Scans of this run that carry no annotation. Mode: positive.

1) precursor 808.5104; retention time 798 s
#m/z  rel_int [%]
324.667  5.5
330.948  9.7
339.300  8.5
382.123  11.7
385.167  20.4
416.861  13.0
470.121  8.7
525.379  7.3
527.618  8.3
546.255  27.9
567.948  8.7
576.373  7.5
587.023  12.0
610.794  7.3
615.545  7.3
661.119  8.8
673.269  8.7
685.500  5.8
687.052  11.5
687.950  8.6
710.000  20.7
712.833  22.5
716.661  9.5
721.104  7.4
726.767  32.3
739.291  8.4
745.042  6.8
747.535  12.0
750.070  17.0
758.601  45.4
759.706  7.8
767.167  6.1
780.193  16.1
789.117  10.8
790.428  100.0
790.954  12.4

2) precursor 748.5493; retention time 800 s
#m/z  rel_int [%]
287.029  3.3
355.044  2.7
396.216  2.4
406.876  2.1
431.165  3.5
445.034  3.1
447.289  3.2
483.873  2.8
492.837  5.8
510.417  5.5
524.685  4.5
562.080  9.5
565.251  3.3
568.033  2.5
584.106  5.5
599.971  3.5
608.963  3.6
615.672  5.4
625.789  2.6
631.203  3.6
641.631  2.3
649.248  5.0
652.099  11.3
652.692  20.6
666.746  25.5
678.544  6.1
683.053  5.1
684.868  2.3
697.976  7.3
698.506  34.7
709.615  2.8
713.609  8.5
715.947  6.3
729.760  10.3
730.363  100.0

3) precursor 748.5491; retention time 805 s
#m/z  rel_int [%]
220.960  2.6
310.972  4.1
316.125  5.2
356.307  3.8
356.873  5.7
361.434  19.1
377.418  2.7
394.959  5.3
430.774  7.4
466.127  2.3
468.539  2.9
508.527  3.4
582.841  6.3
585.797  7.8
596.633  3.1
602.331  2.3
609.126  4.3
613.327  5.6
615.630  2.5
618.790  3.7
626.959  4.0
640.750  2.3
649.186  6.7
652.221  9.0
652.726  28.6
666.806  18.4
680.532  2.9
684.617  3.3
698.226  31.8
701.976  15.6
707.032  5.5
709.953  7.8
714.219  13.4
714.863  5.1
730.241  100.0
731.067  13.1

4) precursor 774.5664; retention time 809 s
#m/z  rel_int [%]
341.110  7.7
365.122  4.9
370.737  8.0
407.135  5.1
466.250  2.8
511.750  3.5
518.000  3.2
564.958  8.7
568.043  4.0
570.270  10.1
589.336  10.9
594.458  6.2
609.115  6.8
613.208  6.2
633.184  5.0
662.333  2.7
677.209  6.3
678.917  4.8
684.250  2.7
691.691  7.0
693.035  5.3
696.878  5.2
700.506  10.6
710.530  15.6
711.031  6.5
712.542  6.0
713.208  5.9
715.214  8.7
727.750  3.8
728.266  12.8
731.024  8.0
738.302  7.9
740.199  6.9
742.000  2.8
756.223  100.0
757.158  11.3

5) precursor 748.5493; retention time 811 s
#m/z  rel_int [%]
334.121  3.3
357.215  2.6
396.050  2.1
429.869  2.3
430.773  6.1
432.739  4.4
480.032  2.2
521.071  3.2
525.244  4.2
546.133  2.0
564.117  2.5
579.875  2.6
603.959  2.7
612.654  5.9
627.352  2.6
649.115  6.7
652.505  38.7
666.672  17.9
669.822  5.2
697.832  4.2
698.605  32.3
702.073  5.9
702.921  3.4
709.916  4.6
711.943  3.7
713.135  2.6
715.958  2.5
730.130  100.0
730.739  8.3

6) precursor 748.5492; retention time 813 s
#m/z  rel_int [%]
267.120  2.2
357.122  2.1
416.802  2.6
427.372  7.4
429.709  2.4
430.713  5.4
431.952  2.6
432.909  7.0
479.880  2.5
481.376  3.5
492.878  3.1
596.545  2.1
608.465  2.6
618.442  3.1
637.127  3.5
652.260  6.9
652.925  26.8
654.030  4.1
665.606  3.3
667.059  8.3
679.781  4.0
681.118  2.2
697.731  9.1
698.487  20.8
699.027  5.4
702.165  6.6
706.120  3.3
716.132  2.6
728.130  2.3
730.229  100.0
731.102  9.2

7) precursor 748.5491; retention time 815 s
#m/z  rel_int [%]
357.040  4.0
358.995  8.9
400.124  5.5
417.053  3.6
432.709  2.1
476.541  2.1
489.057  3.7
503.695  4.3
516.700  3.0
545.934  6.8
584.122  3.7
586.620  2.1
590.279  4.9
607.275  3.7
611.698  2.5
612.952  4.5
615.041  2.1
635.126  3.6
640.461  2.3
641.046  2.6
648.971  2.9
652.610  41.4
653.625  2.2
661.136  4.3
666.692  22.3
682.139  10.3
697.957  3.5
698.804  59.8
701.948  2.6
703.289  2.1
704.036  3.5
706.221  3.4
711.807  3.3
730.057  100.0
730.708  4.0
748.541  3.3

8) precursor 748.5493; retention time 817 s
#m/z  rel_int [%]
237.037  2.1
253.046  3.6
327.300  2.6
357.945  3.2
480.027  3.0
494.291  7.0
512.256  3.7
536.425  4.8
566.774  2.6
568.295  2.3
580.706  2.0
590.207  2.4
597.571  5.1
607.493  5.0
629.364  2.7
634.031  2.6
652.300  3.3
652.810  44.8
666.461  5.9
666.985  5.8
668.884  2.9
670.711  4.2
680.463  2.6
684.964  2.3
687.905  4.6
698.571  32.7
699.280  2.6
712.070  2.3
713.242  3.7
714.943  2.8
729.453  5.2
730.186  100.0

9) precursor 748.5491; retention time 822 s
#m/z  rel_int [%]
313.358  2.4
355.093  6.4
397.299  2.2
473.283  2.1
491.042  4.3
496.205  2.5
524.275  4.9
562.343  3.4
567.870  4.0
595.306  2.1
613.073  7.9
619.830  3.1
624.723  2.5
626.786  3.3
640.969  3.3
649.549  2.2
652.610  33.1
666.933  10.7
687.950  2.7
698.521  56.3
699.110  3.5
701.369  5.1
701.926  5.5
709.859  2.2
712.501  3.3
730.131  100.0
730.712  11.4

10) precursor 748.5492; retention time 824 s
#m/z  rel_int [%]
429.782  3.3
432.035  7.7
432.734  12.3
459.122  3.3
476.578  8.1
479.531  4.1
512.239  11.4
547.288  3.3
568.117  3.4
570.205  4.1
590.949  5.1
592.712  6.6
607.084  11.5
614.215  3.8
614.858  4.3
628.347  12.9
631.250  2.8
640.500  3.2
649.334  5.5
652.776  94.7
660.199  5.1
666.467  16.4
667.070  8.6
684.380  5.9
689.955  3.5
698.293  91.1
698.920  45.8
703.252  7.5
709.720  4.9
712.166  31.1
714.632  3.2
716.884  5.5
718.539  4.2
729.945  80.1
730.497  100.0
731.325  5.9

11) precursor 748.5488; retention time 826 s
#m/z  rel_int [%]
249.195  3.0
354.889  2.4
357.006  4.0
430.991  5.2
444.703  2.3
471.965  2.9
490.873  4.4
494.202  2.3
506.796  2.5
512.203  3.1
524.001  5.6
566.365  2.5
574.207  2.0
578.957  2.5
592.878  2.6
594.707  2.1
607.696  2.3
612.964  2.6
628.041  2.3
649.062  3.5
652.772  49.2
666.788  10.3
674.226  2.7
682.363  3.2
685.166  4.6
698.290  35.7
698.792  38.0
702.018  7.0
709.824  7.4
712.140  13.0
716.112  2.8
728.031  2.8
730.137  100.0
730.837  6.0
736.950  4.4

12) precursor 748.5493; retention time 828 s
#m/z  rel_int [%]
301.969  2.8
354.945  2.6
432.154  3.8
494.165  5.6
562.150  4.2
612.115  2.5
626.716  2.9
628.053  5.0
630.877  2.7
649.127  9.7
652.663  37.2
666.826  9.6
698.131  14.6
698.856  28.0
703.494  2.9
716.459  2.0
730.162  100.0
730.766  5.7

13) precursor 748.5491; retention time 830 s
#m/z  rel_int [%]
285.776  2.8
354.836  6.1
357.119  2.1
384.950  2.6
387.275  2.5
431.005  4.2
433.196  2.7
470.546  2.9
476.211  4.3
491.715  3.0
492.910  6.7
500.444  2.1
586.216  3.3
606.803  2.3
616.205  2.1
628.324  4.7
638.792  2.0
652.027  2.3
652.817  42.5
662.962  3.0
666.564  8.9
683.947  3.5
696.997  3.1
697.971  18.5
698.700  52.3
701.255  2.5
701.957  11.7
711.785  3.2
712.819  4.8
730.123  100.0
730.774  14.0

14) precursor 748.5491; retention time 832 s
#m/z  rel_int [%]
327.209  3.5
329.804  4.7
357.177  2.7
403.785  2.2
431.879  3.3
503.084  2.7
546.891  2.2
562.203  2.1
612.472  3.4
628.268  3.9
649.156  3.8
652.375  16.5
652.916  28.1
666.780  12.5
697.783  2.7
698.566  44.5
701.844  5.8
706.105  5.6
730.153  100.0
730.766  10.4

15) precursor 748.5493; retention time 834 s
#m/z  rel_int [%]
401.122  2.6
492.956  4.9
494.324  2.3
547.472  3.6
563.371  2.4
574.003  2.5
614.169  2.4
618.403  2.5
628.424  3.0
652.714  27.2
666.764  7.5
683.423  4.2
698.406  40.4
699.087  7.4
730.189  100.0
731.063  2.3

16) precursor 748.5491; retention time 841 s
#m/z  rel_int [%]
327.148  3.6
610.468  2.1
649.233  5.4
652.115  4.9
652.879  39.2
654.865  2.3
666.623  18.7
685.151  3.3
697.922  4.8
698.728  54.7
701.522  2.6
711.884  6.7
727.965  2.9
730.131  100.0
730.766  8.8

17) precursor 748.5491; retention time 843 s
#m/z  rel_int [%]
406.052  2.2
478.194  2.1
491.381  2.4
510.705  4.1
562.955  2.7
608.700  2.4
616.005  2.8
628.239  2.5
645.887  2.0
649.095  5.0
652.628  55.1
666.999  8.0
684.373  2.3
689.421  3.5
698.030  17.1
698.679  35.0
701.998  3.0
703.042  2.9
709.793  2.3
711.960  2.4
729.618  16.9
730.203  100.0
731.195  3.8
732.141  2.3

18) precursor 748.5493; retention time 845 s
#m/z  rel_int [%]
416.823  2.8
477.073  3.5
494.329  3.3
525.444  2.1
545.915  2.3
595.158  2.8
626.495  3.2
649.126  4.6
652.303  4.4
652.867  23.6
666.747  10.9
685.243  2.9
697.952  14.7
698.639  57.7
702.197  3.3
703.345  4.1
705.865  2.5
709.920  3.3
711.549  2.1
712.171  2.3
727.530  3.8
730.083  100.0

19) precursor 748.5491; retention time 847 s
#m/z  rel_int [%]
268.217  2.1
358.944  2.6
414.758  3.3
490.921  5.7
491.971  3.4
494.283  2.2
501.248  2.5
628.172  4.0
649.280  4.4
652.592  27.8
653.248  2.6
666.416  8.1
684.995  3.6
698.098  9.3
698.693  45.9
712.399  5.6
730.067  100.0
730.582  16.2
739.944  3.1

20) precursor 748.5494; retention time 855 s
#m/z  rel_int [%]
284.173  2.1
326.954  2.3
357.030  2.3
428.527  2.1
578.959  3.4
600.212  3.0
606.924  3.4
607.762  3.9
649.205  2.7
652.709  26.1
666.655  14.2
670.633  4.8
684.340  2.9
689.251  3.9
698.017  10.5
698.747  47.0
702.187  4.3
729.406  2.9
730.164  100.0
730.962  2.3

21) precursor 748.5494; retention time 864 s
#m/z  rel_int [%]
430.035  2.7
430.786  2.3
490.825  2.8
491.918  2.3
546.709  2.1
607.320  2.6
628.223  3.2
640.359  2.8
649.039  2.7
652.651  26.2
666.504  2.5
667.011  4.2
698.099  11.0
698.718  27.1
710.259  2.1
730.167  100.0
730.747  8.5

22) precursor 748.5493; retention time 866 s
#m/z  rel_int [%]
595.010  2.6
652.553  12.2
653.195  5.5
666.458  2.1
667.014  3.7
697.939  5.8
698.580  30.6
713.044  7.6
730.128  100.0
730.704  5.6

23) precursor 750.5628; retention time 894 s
#m/z  rel_int [%]
265.000  3.1
317.333  3.9
326.117  4.7
385.258  13.8
430.880  5.4
447.541  3.7
523.883  11.1
525.951  7.7
558.717  7.7
562.378  6.8
563.366  5.0
565.299  15.9
567.271  10.2
581.100  16.3
583.958  17.1
591.014  9.2
606.333  3.3
608.858  6.5
621.535  4.9
623.964  8.3
638.140  5.8
653.213  4.7
654.908  31.6
664.590  8.8
665.500  3.4
672.163  8.2
684.956  9.7
690.472  5.6
699.628  15.7
700.513  100.0
704.075  30.5
705.351  14.6
711.531  5.9
713.786  9.3
732.196  84.9
733.382  7.7

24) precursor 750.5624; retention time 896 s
#m/z  rel_int [%]
272.141  10.0
361.122  10.1
372.862  10.7
377.955  9.4
381.865  9.0
445.237  14.6
469.197  13.7
477.237  13.3
478.319  30.3
496.202  16.1
521.863  10.6
524.171  31.0
542.128  7.9
562.263  30.8
584.169  25.0
586.876  10.4
609.104  37.9
629.968  11.4
651.079  11.8
654.202  21.9
654.765  33.4
660.077  18.1
668.446  41.8
669.480  30.7
672.677  15.8
687.073  23.6
689.454  12.7
691.050  21.2
699.844  25.8
700.581  100.0
701.085  25.4
704.035  59.6
714.531  15.2
731.687  85.7
732.389  89.2
732.959  13.8

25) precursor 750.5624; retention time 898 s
#m/z  rel_int [%]
326.124  3.2
399.250  4.1
401.333  2.7
477.400  12.4
488.122  5.2
493.780  4.6
496.209  6.0
497.417  2.7
521.001  7.6
523.875  3.6
551.167  3.2
564.449  4.2
565.064  8.8
591.209  4.6
594.204  4.7
613.364  5.6
620.667  3.2
633.176  7.3
651.248  3.4
654.257  8.2
654.796  62.6
666.374  6.4
668.670  13.7
676.870  4.9
678.932  13.7
687.054  14.9
699.953  12.6
700.760  100.0
702.376  3.3
704.118  16.0
705.403  8.9
705.945  5.4
706.623  3.9
716.623  8.3
732.261  57.9
732.833  2.5

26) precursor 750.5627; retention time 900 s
#m/z  rel_int [%]
339.280  4.9
352.918  8.4
466.205  5.0
477.131  4.8
478.116  7.9
495.124  7.3
496.201  7.9
511.842  12.5
548.951  6.0
562.123  7.8
584.124  7.7
584.948  4.8
606.466  5.3
609.207  6.1
615.225  5.9
616.793  8.1
632.033  6.7
633.133  8.2
654.496  38.6
655.162  19.2
662.329  9.0
670.421  9.1
687.316  6.3
690.585  7.0
691.531  4.8
699.520  4.7
700.080  16.6
700.746  100.0
702.983  7.7
704.069  24.0
705.024  53.1
705.537  5.2
714.898  13.7
729.611  5.5
732.118  78.5
733.291  4.9

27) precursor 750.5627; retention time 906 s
#m/z  rel_int [%]
247.300  8.1
284.122  7.8
372.039  5.6
434.720  6.0
470.371  6.0
477.367  11.4
478.286  9.2
492.374  14.0
494.144  12.2
505.193  7.7
522.365  6.1
562.454  12.3
565.267  27.5
584.159  19.1
590.122  6.2
591.327  6.3
609.313  14.5
615.210  7.6
621.423  4.7
633.293  6.8
651.307  11.5
654.760  45.8
661.707  6.4
668.887  11.1
681.868  5.8
686.603  12.4
699.669  13.4
700.237  25.0
700.814  100.0
703.596  10.9
704.114  16.3
711.781  9.1
713.952  8.4
731.686  11.8
732.233  73.2
733.284  8.0

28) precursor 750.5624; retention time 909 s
#m/z  rel_int [%]
382.364  5.6
450.038  4.6
459.281  13.5
478.294  17.7
480.000  3.9
494.173  9.3
496.235  7.2
498.456  4.3
505.216  6.9
506.364  7.0
523.083  2.6
535.200  6.8
562.205  3.8
577.369  4.7
584.148  12.4
589.194  5.8
591.128  6.9
592.500  2.9
608.118  5.6
615.570  13.8
616.784  5.4
620.042  4.4
629.667  2.5
631.053  6.2
654.754  23.1
663.167  2.6
668.804  18.3
687.275  6.4
700.637  81.0
705.156  14.0
707.122  5.5
716.541  6.4
726.200  5.0
728.083  3.3
732.104  100.0
732.930  19.1

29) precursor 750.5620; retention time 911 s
#m/z  rel_int [%]
333.213  5.9
437.964  5.3
476.167  2.2
477.455  4.8
478.127  5.4
494.215  24.6
498.251  3.9
512.110  4.0
525.250  3.5
547.364  7.0
559.339  11.2
560.000  3.7
562.028  6.6
565.050  5.3
572.549  4.5
584.123  19.3
584.917  2.2
609.441  7.7
653.750  2.6
654.768  32.1
657.282  10.9
663.296  5.1
665.149  7.1
669.583  3.2
679.583  2.5
688.917  3.8
691.037  15.1
700.566  87.0
704.090  20.4
705.278  29.4
713.750  2.4
714.333  3.2
714.949  5.5
718.782  5.3
732.212  100.0
732.833  4.1

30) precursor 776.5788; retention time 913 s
#m/z  rel_int [%]
281.043  14.8
296.720  8.8
355.098  6.7
370.787  11.9
397.449  2.9
428.871  4.8
444.952  2.8
470.739  7.4
472.052  4.4
494.124  3.6
502.597  9.9
504.380  3.3
512.243  5.1
546.124  3.3
550.217  2.9
562.368  2.6
591.317  34.1
635.284  13.1
652.954  5.2
666.798  8.3
671.197  3.8
675.615  4.2
681.049  4.0
698.541  8.2
699.204  3.2
717.333  2.5
724.457  2.9
726.783  3.6
729.756  11.9
730.375  3.0
732.118  4.0
739.970  19.2
740.545  6.4
757.372  2.9
758.146  100.0
758.806  7.6

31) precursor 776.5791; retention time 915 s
#m/z  rel_int [%]
280.940  20.6
298.710  8.1
325.130  2.9
354.872  3.0
370.892  21.2
386.993  6.4
429.124  7.5
464.041  3.4
494.217  3.5
502.565  22.9
503.375  2.5
504.964  4.1
518.631  2.9
521.420  6.0
575.628  3.7
576.290  2.3
591.215  34.8
591.792  5.3
617.042  4.5
621.041  3.2
624.549  2.6
635.066  8.4
656.442  3.6
667.124  2.6
669.798  2.8
672.198  3.4
687.055  3.4
698.643  6.2
726.746  5.5
730.288  2.8
737.783  4.2
739.588  6.3
740.276  9.3
758.156  100.0
758.809  6.5
760.887  4.6

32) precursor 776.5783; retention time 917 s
#m/z  rel_int [%]
249.171  3.1
281.051  13.2
284.870  2.5
354.927  3.7
371.032  6.0
373.304  2.7
391.976  2.9
428.878  10.1
444.900  4.7
447.955  2.4
479.112  3.1
494.504  2.6
505.462  3.5
518.819  3.6
540.304  2.4
574.362  4.4
590.613  2.8
591.378  17.9
593.871  2.9
608.857  3.3
635.616  4.6
652.135  2.9
653.128  2.3
666.664  3.1
676.777  2.3
683.288  3.1
688.879  2.4
698.529  6.6
712.645  2.7
713.330  3.1
717.231  7.5
726.383  2.7
740.235  17.1
744.282  3.2
753.075  3.9
758.106  100.0

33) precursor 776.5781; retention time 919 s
#m/z  rel_int [%]
266.914  3.6
280.927  14.3
295.048  3.1
370.433  5.5
370.946  8.3
393.126  3.0
428.783  8.7
444.844  13.9
489.290  4.1
502.838  21.0
504.128  2.8
537.548  3.2
575.538  5.1
578.453  3.0
591.171  29.4
593.325  4.2
608.444  2.9
635.354  7.3
649.214  4.3
652.597  6.3
659.193  7.2
666.688  10.6
680.965  7.9
698.752  12.5
712.862  4.0
716.659  4.1
717.211  3.9
719.963  3.0
729.024  3.4
740.241  33.5
744.475  3.6
749.031  4.7
757.190  6.5
758.105  100.0
758.694  6.1
764.063  6.5

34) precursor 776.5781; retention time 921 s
#m/z  rel_int [%]
248.879  4.0
280.923  3.4
337.368  2.0
354.846  3.5
370.809  8.1
419.791  2.3
428.912  14.6
444.837  7.5
490.778  2.1
502.868  7.7
504.439  7.7
512.212  5.2
516.210  2.7
518.629  10.0
522.570  3.8
534.747  2.9
546.308  2.4
585.703  2.8
590.786  2.2
591.337  13.8
624.036  2.5
634.954  2.9
651.721  2.1
656.444  2.4
698.762  10.5
717.281  6.1
734.277  2.2
740.113  11.6
740.714  8.7
741.361  3.2
758.190  100.0
759.026  2.5
763.831  3.7

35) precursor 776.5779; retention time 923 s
#m/z  rel_int [%]
281.062  16.5
342.794  2.4
355.101  3.7
371.116  3.1
399.039  2.4
428.835  6.9
445.160  5.0
476.138  2.4
478.369  2.1
495.535  3.4
504.000  2.0
512.197  2.3
550.139  2.3
568.377  2.4
591.140  8.8
617.363  9.7
635.211  3.0
641.202  4.0
652.805  2.3
666.829  4.4
698.652  12.2
726.761  9.0
740.097  15.3
740.733  3.3
744.140  2.2
758.071  100.0
758.646  12.4

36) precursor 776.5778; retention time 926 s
#m/z  rel_int [%]
281.043  10.1
284.997  2.1
296.871  2.5
355.010  3.6
371.072  2.5
428.784  7.5
444.817  4.5
491.337  2.2
502.331  8.3
591.294  18.1
635.348  7.5
698.480  5.9
713.165  5.4
726.793  5.7
740.368  8.0
758.127  100.0

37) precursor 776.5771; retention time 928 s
#m/z  rel_int [%]
266.850  4.2
280.961  8.3
341.187  5.8
354.968  4.3
370.881  6.4
371.976  3.1
444.769  6.3
502.821  21.1
504.923  2.5
591.334  18.0
635.128  2.6
652.939  2.7
689.250  2.0
698.596  2.8
725.912  3.9
735.423  2.5
739.833  3.4
740.474  4.9
741.025  3.2
757.382  2.5
758.173  100.0

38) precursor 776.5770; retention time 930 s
#m/z  rel_int [%]
281.138  5.2
296.841  2.6
354.941  3.5
370.813  5.0
428.666  11.4
478.199  3.7
488.565  2.5
502.664  13.0
504.425  3.3
591.018  9.0
591.530  6.2
635.344  4.1
713.150  2.5
739.995  3.3
740.629  12.3
741.608  2.6
757.482  5.8
758.214  100.0
758.856  2.1

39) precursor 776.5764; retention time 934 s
#m/z  rel_int [%]
298.852  2.2
354.991  3.4
371.000  12.8
428.899  3.7
502.431  4.5
502.967  2.9
504.168  3.4
518.806  2.0
591.333  11.7
666.983  2.4
679.035  2.5
717.443  2.4
726.654  3.3
740.181  3.1
758.106  100.0
758.637  11.4

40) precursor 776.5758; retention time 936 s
#m/z  rel_int [%]
280.911  5.3
370.866  3.9
428.922  2.1
502.858  13.8
518.776  5.0
520.182  2.9
540.942  2.3
591.215  18.2
614.594  3.6
635.381  2.9
717.206  2.8
740.514  8.1
758.126  100.0
758.888  2.2

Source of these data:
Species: Homo sapiens
Preparation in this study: Lipid extraction from cultured fibroblasts; lipidomics by LC-MS.
This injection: treatment: mock infection; material: fibroblast cells
Title: MetaboLights MTBLS652 - GNPS Infection-Induced Peroxisome Biogenesis Is a Metabolic Strategy for Herpesvirus Replication
Accession: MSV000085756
